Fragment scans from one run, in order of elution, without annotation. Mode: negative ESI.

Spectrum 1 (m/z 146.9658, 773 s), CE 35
M/Z;rel_int %
61.9881;100

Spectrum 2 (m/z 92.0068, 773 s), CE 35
M/Z;rel_int %
51.4264;85
53.7707;73
58.5913;93
64.4470;89
77.4087;81
80.5191;86
85.3241;93
85.4154;100
88.4261;82

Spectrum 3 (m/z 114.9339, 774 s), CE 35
M/Z;rel_int %
50.2157;12
63.6069;13
67.6293;11
76.3738;13
89.1920;12
93.5330;13
97.9310;94
114.9337;100

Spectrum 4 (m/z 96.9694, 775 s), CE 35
M/Z;rel_int %
78.9588;57
79.9571;100

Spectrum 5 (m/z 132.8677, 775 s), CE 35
M/Z;rel_int %
99.9255;22
100.9258;14
100.9334;77
101.9335;66
102.9317;50
102.9377;14
115.9206;100
132.8675;54

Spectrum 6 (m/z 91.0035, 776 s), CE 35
M/Z;rel_int %
59.4678;93
61.3157;82
62.8879;86
73.9577;94
75.3693;89
83.5266;99
86.7313;100

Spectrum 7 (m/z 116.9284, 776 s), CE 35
M/Z;rel_int %
73.0292;5
99.9255;100
116.9282;82

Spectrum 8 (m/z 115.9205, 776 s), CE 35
M/Z;rel_int %
74.0245;7
89.8703;6
97.9312;9
99.9256;100
115.9204;85

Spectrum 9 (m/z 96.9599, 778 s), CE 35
M/Z;rel_int %
78.9588;23
79.9571;47
96.9598;100

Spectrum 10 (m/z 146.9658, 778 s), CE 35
M/Z;rel_int %
61.9881;100

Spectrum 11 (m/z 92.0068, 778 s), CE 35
M/Z;rel_int %
51.2731;93
62.4818;100
65.8475;85
86.4991;82

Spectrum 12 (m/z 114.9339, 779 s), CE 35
M/Z;rel_int %
61.9254;11
70.9049;13
97.9310;100
114.9338;72

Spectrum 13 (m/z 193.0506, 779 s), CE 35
M/Z;rel_int %
53.9365;7
86.9496;9
102.9333;100
121.0295;9
130.9394;25
149.9635;9
149.9790;10
149.9870;16
149.9953;9
150.0033;7

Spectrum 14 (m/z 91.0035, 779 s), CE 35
M/Z;rel_int %
62.0831;100
69.0747;90
72.0796;93
75.8916;99

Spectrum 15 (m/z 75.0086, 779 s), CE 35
M/Z;rel_int %
75.0084;100

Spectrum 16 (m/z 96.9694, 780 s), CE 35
M/Z;rel_int %
78.9587;53
79.9571;100

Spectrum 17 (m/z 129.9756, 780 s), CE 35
M/Z;rel_int %
61.9881;100
88.0401;8

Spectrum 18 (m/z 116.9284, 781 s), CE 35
M/Z;rel_int %
99.9255;100
116.9282;92

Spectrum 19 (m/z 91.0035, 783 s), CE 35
M/Z;rel_int %
60.4809;93
73.1855;100

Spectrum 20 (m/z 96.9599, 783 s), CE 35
M/Z;rel_int %
78.9588;21
79.9571;46
96.9598;100

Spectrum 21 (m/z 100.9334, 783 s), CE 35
M/Z;rel_int %
57.0344;45
73.8908;43
83.9307;56
100.9335;100

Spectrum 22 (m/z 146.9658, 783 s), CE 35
M/Z;rel_int %
61.9881;100

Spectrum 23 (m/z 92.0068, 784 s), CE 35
M/Z;rel_int %
64.8479;97
69.2732;93
76.6655;82
77.9275;87
81.6041;100

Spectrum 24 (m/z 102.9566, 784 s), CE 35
M/Z;rel_int %
50.3809;100
58.4419;78
59.4605;78
66.6390;77
72.4118;70
80.7581;74
93.8619;91

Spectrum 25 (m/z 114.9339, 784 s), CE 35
M/Z;rel_int %
59.0136;16
77.1045;9
97.9310;100
114.9337;74

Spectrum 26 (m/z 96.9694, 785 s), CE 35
M/Z;rel_int %
78.9588;46
79.9571;100

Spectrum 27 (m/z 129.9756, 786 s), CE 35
M/Z;rel_int %
61.9881;100
88.0401;7

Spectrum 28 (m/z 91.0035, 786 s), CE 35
M/Z;rel_int %
71.2882;100

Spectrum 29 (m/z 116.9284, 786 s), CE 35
M/Z;rel_int %
99.9255;100
116.9282;86

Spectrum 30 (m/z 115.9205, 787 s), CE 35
M/Z;rel_int %
70.8984;6
72.0453;7
80.0208;6
83.9305;7
97.9311;12
98.1266;7
99.9256;100
115.9204;76

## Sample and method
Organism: Homo sapiens
Mass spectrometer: Thermo Fusion Tribrid Orbitrap
Material: colon biopsy
Clinical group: ulcerative colitis
Treatment: before FMT-AID
Sample: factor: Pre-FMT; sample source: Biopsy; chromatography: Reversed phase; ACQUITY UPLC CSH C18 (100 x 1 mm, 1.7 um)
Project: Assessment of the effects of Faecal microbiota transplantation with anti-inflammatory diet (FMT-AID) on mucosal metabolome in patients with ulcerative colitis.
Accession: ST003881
